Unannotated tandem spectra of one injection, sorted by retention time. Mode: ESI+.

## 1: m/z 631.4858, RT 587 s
109.0898:4 158.9648:6 161.0159:9 163.0774:4 181.0746:5 181.1568:4 187.1546:4 193.0856:11 197.0814:5 199.0075:4 207.1007:4 215.1777:4 223.1246:4 226.8601:4 226.9556:9 232.9006:4 255.1058:5 262.9458:4 295.0967:4 321.1849:4 321.2370:77 322.1833:7 322.2443:8 333.2397:100 334.2416:31 335.2485:7 348.2179:4 367.1874:4 487.2740:8 493.2699:5 495.2474:5 629.5295:5 631.4888:24

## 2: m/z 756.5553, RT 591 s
184.0728:100 756.5590:46

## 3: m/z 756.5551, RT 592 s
184.0732:100 756.5604:41

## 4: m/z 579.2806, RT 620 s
87.0442:5 99.0473:6 104.9951:32 123.0439:9 145.0751:6 161.1291:5 165.0839:6 174.1036:5 183.2167:5 190.2099:5 193.9944:6 237.1068:7 281.2963:5 282.2775:42 288.1551:6 295.1496:11 297.1617:5 299.3049:12 335.2184:6 363.1662:18 443.3078:100 444.3077:40 537.5325:8 576.3845:5

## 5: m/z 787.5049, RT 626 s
86.0970:7 117.0935:7 119.0684:5 122.0401:6 133.0853:7 134.0273:5 177.0864:5 184.0726:100 186.0862:6 189.1076:5 205.1463:5 210.0737:6 229.1402:7 233.1722:5 237.1047:5 253.0999:7 257.7512:5 279.2201:6 291.1908:7 297.1572:7 316.0858:5 318.1811:5 345.1194:6 351.2130:5 427.2224:8 433.7490:6 435.2409:5 446.4012:5 504.3438:6 531.3026:5 654.3428:7 671.1693:5 719.5220:38 720.5178:11 769.4736:5 785.4955:5

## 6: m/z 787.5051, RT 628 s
124.9992:8 135.0048:14 159.1366:8 169.0847:7 184.0734:100 185.0728:15 200.9530:9 213.0831:6 221.1594:6 223.0823:7 252.1309:7 270.9767:8 271.1144:6 283.1655:6 286.1645:7 288.1940:7 293.1344:7 310.1677:6 330.9914:6 336.9384:6 351.1791:6 365.1692:6 445.3571:6 449.2330:6 470.9142:5 517.3198:5 533.2669:8 553.2881:8 637.4295:6 640.3966:7 652.3542:6 719.5094:28 720.5227:15 721.5355:6 732.5167:6 787.5128:7

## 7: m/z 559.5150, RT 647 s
135.0029:7 158.9599:15 173.0129:7 175.0327:13 177.0458:5 183.0605:5 195.0966:8 197.0852:6 221.0474:8 244.1212:5 270.9796:9 275.1968:5 277.1015:6 285.0059:6 288.0777:10 293.1367:6 321.1411:5 334.2649:7 363.1679:7 493.2661:9 557.3421:6 557.4878:5 559.5120:100

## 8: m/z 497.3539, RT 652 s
86.0896:6 109.1036:6 133.0238:100 134.0320:6 139.0384:7 139.0773:8 156.9677:6 158.9657:39 161.0180:5 177.0842:6 180.0974:7 195.1000:10 223.1283:6 223.1978:5 226.9473:11 235.1248:6 237.1146:6 260.1262:6 295.1498:5 323.1425:6 357.2214:6 409.3101:16 437.2261:6 441.2433:7 497.3535:16

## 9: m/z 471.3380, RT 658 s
104.9935:100 113.0604:5 119.0111:8 123.0411:6 125.0578:4 133.0247:10 134.9764:4 149.1010:4 184.1016:4 209.0820:7 212.9973:4 266.0382:4 267.1774:4 271.0170:5 289.1746:5 333.8205:4 411.3188:20 412.3183:5 471.3397:41

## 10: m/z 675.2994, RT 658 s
119.0067:5 142.9412:5 176.0619:4 179.0767:5 251.0846:5 270.9790:5 271.1069:4 324.2064:5 335.1855:5 348.2568:4 349.2623:5 369.1954:4 376.3287:4 379.1748:5 385.8234:5 396.3065:4 397.2763:7 407.0827:5 411.3143:7 423.0677:4 471.3408:100 472.3396:19 473.3490:9 539.3190:8 607.3047:4 618.4352:5 672.5179:8

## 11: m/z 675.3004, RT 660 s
104.9940:8 135.0038:13 158.9604:7 164.9232:5 175.0313:5 180.0753:6 193.1218:5 199.0902:5 200.9575:10 226.9520:13 237.0989:6 238.1138:7 251.1165:5 324.2008:7 435.1349:5 435.2771:10 471.3394:100 472.3438:29 473.3195:9 473.3606:6 539.3315:13 627.3168:5 672.5353:7 673.5310:5

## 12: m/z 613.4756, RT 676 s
99.0431:6 121.1042:5 123.0580:5 125.0270:5 133.0200:5 135.0032:12 135.1179:5 137.0586:10 137.1347:5 158.9634:7 175.0332:11 177.0921:6 181.0828:10 197.0744:7 205.0460:6 206.0876:5 206.8928:7 226.9497:8 255.1310:6 270.9746:24 281.1349:6 283.2737:11 296.9893:6 305.1765:5 311.1413:7 312.2952:5 335.1131:5 345.1386:7 406.8083:7 477.1779:6 479.2391:8 480.2496:5 485.3635:6 613.4804:100

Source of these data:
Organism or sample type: Mus musculus
Acquired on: maXis 4G
Preparation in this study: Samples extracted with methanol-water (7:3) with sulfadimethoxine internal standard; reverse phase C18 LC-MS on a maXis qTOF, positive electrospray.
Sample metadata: treatment: vehicle; extract: methanol-water (7:3); material: caecum
Data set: Bile acids gavage experiment
Repository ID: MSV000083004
